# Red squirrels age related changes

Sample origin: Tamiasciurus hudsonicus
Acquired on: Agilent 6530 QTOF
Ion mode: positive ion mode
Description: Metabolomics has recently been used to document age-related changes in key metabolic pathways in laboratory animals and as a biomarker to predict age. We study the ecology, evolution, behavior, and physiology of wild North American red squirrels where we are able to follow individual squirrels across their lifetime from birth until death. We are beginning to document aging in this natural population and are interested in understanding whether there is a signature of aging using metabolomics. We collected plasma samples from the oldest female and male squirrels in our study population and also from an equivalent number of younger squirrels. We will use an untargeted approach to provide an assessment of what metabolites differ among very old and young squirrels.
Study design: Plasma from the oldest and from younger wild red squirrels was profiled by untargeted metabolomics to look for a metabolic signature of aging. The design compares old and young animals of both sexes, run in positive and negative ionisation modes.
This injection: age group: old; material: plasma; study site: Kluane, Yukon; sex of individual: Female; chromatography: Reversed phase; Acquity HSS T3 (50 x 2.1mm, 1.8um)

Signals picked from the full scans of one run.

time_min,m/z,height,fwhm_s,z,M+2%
0.51,110.009,7.6e4,3,-,-
0.51,151.035,3.5e4,3,1,15
0.52,147.113,5.2e4,2,1,-
0.52,133.097,3.8e4,2,1,-
0.56,226.952,4.8e5,3,1,1
0.56,90.977,1.8e5,3,1,-
0.56,158.964,1.4e5,3,1,-
0.56,430.915,1.3e5,3,1,3
0.56,362.928,9.8e4,3,1,-
0.56,702.864,7.3e4,2,1,3
0.56,498.903,7.2e4,3,1,-
0.56,566.890,6.5e4,3,1,4
0.56,770.853,6.3e4,2,1,4
0.56,838.840,6.2e4,2,1,-
0.56,634.878,5.4e4,3,-,-
0.56,242.926,4.2e4,3,-,-
0.56,906.827,4.0e4,3,1,-
0.56,294.940,3.1e4,3,1,-
0.56,974.815,3.0e4,2,1,-
0.57,216.923,1.3e5,2,-,-
0.57,218.920,4.1e4,2,-,-
0.57,352.898,2.3e4,2,-,-
0.57,420.885,2.0e4,2,-,-
0.60,206.893,2.6e4,3,-,-
0.61,280.092,6.4e4,2,-,-
0.63,205.045,6.3e4,2,-,-
0.63,198.064,4.0e4,2,-,-
0.64,61.024,2.1e5,2,1,-
0.64,76.059,6.4e4,2,-,-
0.64,121.051,2.2e4,2,-,-
0.70,263.194,9.6e4,3,1,-
0.70,118.181,4.6e4,2,1,-
0.70,140.065,3.8e4,4,1,-
0.70,152.065,2.2e4,2,-,-
0.72,137.028,3.8e4,2,-,-
0.72,193.152,3.4e4,4,1,-
0.72,249.152,2.1e4,3,1,-
0.75,215.016,5.5e4,4,1,-
0.75,162.111,3.4e4,9,1,-
0.85,286.123,3.0e4,5,1,7
0.85,135.004,2.4e4,8,-,-
0.89,118.087,8.7e5,6,1,1
0.89,72.082,6.6e5,5,1,-
0.91,130.050,9.4e4,4,-,-
0.93,204.122,2.9e4,4,1,-
0.96,130.086,7.4e5,5,1,1
0.96,84.081,6.8e4,4,1,-
0.97,204.064,3.4e4,7,-,-
0.99,150.059,4.2e5,5,1,-
0.99,133.033,6.6e4,5,1,-
0.99,104.054,3.7e4,6,1,6
0.99,160.097,2.5e4,6,1,-
1.00,231.099,2.9e4,5,1,-
1.00,318.120,2.5e4,12,1,-
1.03,291.229,5.6e4,6,1,2
1.04,146.119,8.7e5,7,1,-
1.05,215.018,2.6e4,5,1,-
1.10,137.047,2.8e5,10,1,-
1.10,123.055,2.7e4,7,-,-
1.10,295.067,2.1e4,7,1,3
1.11,159.028,4.8e4,6,1,-
1.12,404.177,6.0e4,6,1,8
1.23,130.053,6.2e4,6,1,-
1.24,129.054,1.2e5,12,-,-
1.29,153.041,5.3e4,7,1,3
1.29,160.097,5.0e4,10,1,-
1.33,204.062,3.7e4,6,1,-
1.34,182.080,2.0e6,6,1,1
1.34,165.054,3.2e5,6,1,-
1.34,136.075,1.5e5,6,-,-
1.53,154.084,3.4e4,12,1,-
1.53,132.102,3.5e6,13,1,1
1.53,86.097,1.6e6,15,1,-
1.53,291.070,6.4e4,23,1,3
1.57,559.152,8.5e4,21,1,-
1.58,340.197,3.0e4,5,1,4
1.64,445.184,8.4e4,9,1,6
1.66,218.139,2.6e4,6,1,-
1.71,164.074,2.6e4,6,-,-
1.72,131.075,1.2e5,6,-,-
1.81,160.076,5.5e4,8,1,-
1.81,177.102,3.8e4,9,-,-
1.82,231.084,4.0e4,6,1,-
1.83,268.105,2.5e5,9,-,-
1.84,153.065,4.8e4,14,-,-
1.88,137.046,8.3e5,6,1,1
1.88,269.090,3.5e5,6,1,2
1.88,284.099,5.7e4,6,1,2
1.88,152.057,2.8e4,6,-,-
1.88,537.170,1.5e5,4,1,5
1.93,162.059,7.1e4,8,1,5
2.24,209.093,2.3e5,9,1,5
2.24,192.066,6.4e4,9,1,2
2.31,322.123,3.8e4,5,1,7
2.33,173.078,2.8e4,10,-,-
2.58,166.052,3.2e6,8,1,1
2.58,120.048,6.7e5,8,1,-
2.58,188.033,4.0e4,8,1,-
2.58,149.026,2.6e4,8,1,-
2.58,146.083,2.3e4,8,1,-
2.84,232.154,4.8e4,7,1,-
2.90,247.025,6.9e4,5,1,6
3.07,307.667,5.4e4,5,2,-
3.08,146.118,7.9e4,7,1,-
3.08,100.112,2.7e4,6,1,-
3.08,202.144,3.0e4,7,1,-
3.38,220.118,9.0e4,9,1,2
3.38,242.100,4.8e4,5,1,-
3.60,169.047,7.3e4,4,-,-
3.61,129.055,2.3e4,8,-,-
3.69,205.098,2.7e6,7,1,37
3.69,188.071,1.2e6,7,-,-
3.69,189.070,5.8e5,7,1,1
3.69,409.188,8.9e4,6,1,76
3.69,207.219,6.9e4,5,-,-
3.69,227.079,5.8e4,8,1,35
3.69,159.092,2.0e4,7,-,-
3.84,215.096,2.2e4,4,1,-
3.89,157.083,2.2e4,5,1,-
3.96,220.120,2.7e5,4,1,1
4.10,309.059,7.0e4,6,1,4
4.15,244.155,3.0e4,6,1,-
4.20,247.145,1.0e5,6,1,2
4.49,147.057,3.6e4,5,1,-
4.59,227.176,5.0e4,4,1,-
4.59,114.092,2.5e5,5,1,1
4.59,136.074,1.6e5,6,1,1
4.59,249.158,3.4e4,4,1,-
4.72,261.145,2.1e4,7,1,-
4.93,202.048,8.4e4,6,1,2
4.93,180.066,7.9e4,7,1,2
4.94,105.034,2.4e4,7,1,-
4.95,261.131,2.3e4,5,1,3
5.30,125.986,3.0e4,102,-,-
5.35,263.119,4.9e4,4,1,3
5.36,261.125,3.2e4,4,1,-
5.47,121.051,1.3e6,6,1,-
5.47,139.062,1.2e6,6,1,1
6.13,305.159,2.7e4,5,1,3
6.50,160.134,2.1e4,5,1,-
6.61,251.104,1.4e5,5,1,3
6.80,197.116,9.2e4,5,1,-
7.15,349.184,3.2e4,4,1,3
7.34,196.095,2.2e4,5,1,2
7.34,174.113,2.1e4,5,1,-
8.04,517.766,6.9e4,4,2,-
8.06,393.210,3.1e4,4,1,4
8.33,922.010,8.6e4,5,1,3
8.39,121.051,6.5e4,8,1,-
8.46,197.079,2.8e4,5,1,-
8.56,610.798,3.8e4,4,2,-
8.66,329.140,6.2e5,5,1,3
8.66,715.275,3.8e5,4,1,11
8.66,283.134,3.1e5,5,1,-
8.66,311.129,2.7e5,5,1,3
8.66,369.132,1.9e5,6,1,3
8.66,285.149,1.6e5,5,1,3
8.66,267.139,9.5e4,6,1,-
8.66,364.177,9.4e4,6,1,-
8.66,343.155,4.4e4,5,1,5
8.66,712.264,4.2e4,4,2,-
8.66,239.144,3.9e4,5,1,4
8.66,265.123,2.0e4,6,1,-
8.86,437.236,2.5e4,4,1,4
9.07,331.155,6.3e4,5,1,4
9.07,366.192,2.2e4,4,1,5
9.08,303.160,4.5e4,5,1,4
9.08,371.148,3.0e4,4,1,4
9.58,481.263,2.1e4,4,1,5
9.74,745.349,6.7e4,4,2,-
10.24,185.115,2.9e4,6,1,-
10.27,197.079,2.0e4,5,1,-
10.39,229.142,2.5e4,5,1,3
10.96,211.095,1.6e5,5,1,1
10.96,171.102,5.8e4,5,1,2
11.14,223.095,2.6e4,8,-,-
11.25,209.094,2.2e4,5,1,-
11.32,217.048,2.4e4,5,1,4
11.37,667.298,2.3e4,5,2,-
12.63,369.153,2.7e4,6,1,4
12.87,215.105,3.2e4,5,1,3
13.19,314.233,2.0e4,5,1,-
13.73,133.065,2.4e4,7,1,-
13.73,230.049,2.3e4,6,-,-
13.73,339.091,2.0e4,5,1,-
13.74,246.022,1.9e4,7,1,-
13.93,225.111,4.8e4,5,1,-
13.93,185.118,2.0e4,5,1,-
14.04,363.218,1.4e5,6,1,4
14.05,385.200,4.7e4,6,1,5
14.81,213.146,2.4e4,7,-,-
15.35,362.255,7.1e4,5,1,3
15.44,158.154,2.6e4,6,1,-
15.72,179.107,5.2e4,5,1,2
15.94,277.142,2.9e4,5,1,4
15.94,255.160,2.0e4,5,1,8
16.01,266.173,5.5e4,5,1,2
16.01,244.191,4.6e4,5,1,2
16.01,226.181,3.3e4,5,1,-
16.15,355.226,2.4e4,5,1,-
